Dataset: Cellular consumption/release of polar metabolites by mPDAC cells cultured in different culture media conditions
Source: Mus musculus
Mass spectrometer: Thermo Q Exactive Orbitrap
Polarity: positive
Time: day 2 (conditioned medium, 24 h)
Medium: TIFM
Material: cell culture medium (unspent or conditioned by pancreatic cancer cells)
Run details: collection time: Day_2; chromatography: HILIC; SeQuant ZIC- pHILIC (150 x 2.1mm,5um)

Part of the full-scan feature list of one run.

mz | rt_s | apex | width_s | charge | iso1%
258.125 | 566 | 1.4e6 | 8 | - | -
132.070 | 567 | 1.4e7 | 15 | - | -
188.446 | 567 | 2.5e6 | 18 | - | -
258.111 | 568 | 2.5e8 | 15 | 1 | 9
132.087 | 568 | 8.7e6 | 17 | - | -
266.138 | 568 | 8.4e6 | 15 | - | -
280.093 | 568 | 4.8e6 | 14 | - | -
72.056 | 568 | 4.6e6 | 7 | - | -
361.088 | 568 | 1.3e6 | 8 | - | -
72.699 | 568 | 1.2e6 | 15 | - | -
132.098 | 569 | 6.8e6 | 15 | - | -
284.107 | 569 | 5.0e6 | 13 | - | -
132.116 | 569 | 4.9e6 | 13 | - | -
132.047 | 569 | 3.5e6 | 17 | - | -
469.814 | 569 | 1.8e6 | 17 | - | -
92.482 | 569 | 1.8e6 | 12 | - | -
283.111 | 569 | 1.6e6 | 9 | - | -
98.002 | 569 | 1.3e6 | 15 | - | -
102.889 | 569 | 1.2e6 | 21 | - | -
201.666 | 569 | 1.1e6 | 11 | - | -
132.095 | 570 | 7.9e6 | 17 | - | -
132.054 | 570 | 7.5e6 | 14 | - | -
362.084 | 570 | 5.4e6 | 13 | - | -
389.180 | 570 | 5.1e6 | 11 | - | -
424.035 | 570 | 3.9e6 | 9 | - | -
335.041 | 570 | 2.4e6 | 8 | - | -
159.434 | 570 | 2.0e6 | 13 | - | -
264.963 | 570 | 1.7e6 | 18 | - | -
469.807 | 570 | 1.6e6 | 12 | - | -
221.040 | 570 | 1.4e6 | 22 | - | -
85.261 | 570 | 1.4e6 | 20 | - | -
89.217 | 570 | 1.4e6 | 20 | - | -
287.219 | 570 | 1.4e6 | 22 | - | -
176.483 | 570 | 1.4e6 | 11 | - | -
107.608 | 570 | 1.3e6 | 20 | - | -
360.174 | 570 | 1.3e6 | 19 | - | -
71.804 | 570 | 1.2e6 | 9 | - | -
108.151 | 570 | 1.1e6 | 17 | - | -
98.813 | 570 | 1.1e6 | 14 | - | -
74.219 | 570 | 1.1e6 | 20 | - | -
395.815 | 570 | 1.1e6 | 9 | - | -
132.072 | 572 | 5.6e7 | 12 | - | -
132.069 | 572 | 9.2e6 | 19 | - | -
294.446 | 572 | 2.3e6 | 14 | - | -
168.776 | 572 | 1.8e6 | 18 | - | -
92.482 | 572 | 1.7e6 | 19 | - | -
188.461 | 572 | 1.7e6 | 7 | - | -
232.648 | 572 | 1.6e6 | 17 | - | -
184.731 | 572 | 1.6e6 | 19 | - | -
437.020 | 572 | 1.3e6 | 21 | - | -
94.785 | 572 | 1.2e6 | 21 | - | -
103.912 | 572 | 1.0e6 | 12 | - | -
133.080 | 573 | 3.2e8 | 19 | 1 | 1
133.074 | 573 | 6.8e7 | 19 | 1 | 5
159.495 | 573 | 4.7e6 | 18 | - | -
87.079 | 573 | 4.1e6 | 17 | - | -
148.133 | 573 | 2.5e6 | 15 | - | -
753.784 | 573 | 2.0e6 | 13 | - | -
586.856 | 573 | 2.0e6 | 13 | - | -
271.384 | 573 | 1.6e6 | 9 | - | -
753.844 | 573 | 1.4e6 | 8 | - | -
211.764 | 573 | 1.3e6 | 20 | - | -
115.618 | 573 | 1.2e6 | 20 | - | -
73.611 | 573 | 1.1e6 | 12 | - | -
132.077 | 574 | 7.2e9 | 19 | 1 | 0
263.147 | 574 | 9.3e7 | 12 | 1 | 10
72.056 | 574 | 4.4e6 | 8 | - | -
662.509 | 574 | 2.3e6 | 21 | - | -
340.998 | 574 | 2.0e6 | 17 | - | -
264.144 | 574 | 2.0e6 | 12 | - | -
261.039 | 574 | 1.8e6 | 15 | - | -
250.890 | 574 | 1.8e6 | 19 | - | -
128.709 | 574 | 1.7e6 | 15 | - | -
188.457 | 574 | 1.6e6 | 9 | - | -
119.329 | 574 | 1.6e6 | 18 | - | -
173.116 | 574 | 1.5e6 | 19 | - | -
506.439 | 574 | 1.5e6 | 9 | - | -
98.818 | 574 | 1.5e6 | 18 | - | -
541.364 | 574 | 1.4e6 | 14 | - | -
320.609 | 574 | 1.3e6 | 12 | - | -
81.207 | 574 | 1.3e6 | 18 | - | -
115.945 | 574 | 1.3e6 | 14 | - | -
340.634 | 574 | 1.3e6 | 9 | - | -
85.202 | 574 | 1.3e6 | 20 | - | -
71.510 | 574 | 1.3e6 | 17 | - | -
88.810 | 574 | 1.0e6 | 21 | - | -
287.221 | 575 | 1.7e6 | 15 | - | -
350.420 | 575 | 1.6e6 | 18 | - | -
104.427 | 575 | 1.6e6 | 18 | - | -
411.560 | 575 | 1.6e6 | 19 | - | -
245.196 | 575 | 1.6e6 | 18 | - | -
192.272 | 575 | 1.6e6 | 17 | - | -
74.852 | 575 | 1.5e6 | 13 | - | -
106.000 | 575 | 1.3e6 | 19 | - | -
340.625 | 575 | 1.3e6 | 11 | - | -
98.823 | 575 | 1.3e6 | 15 | - | -
119.963 | 575 | 1.3e6 | 20 | - | -
237.909 | 575 | 1.2e6 | 20 | - | -
90.043 | 575 | 1.2e6 | 11 | - | -
86.032 | 575 | 1.0e6 | 13 | - | -
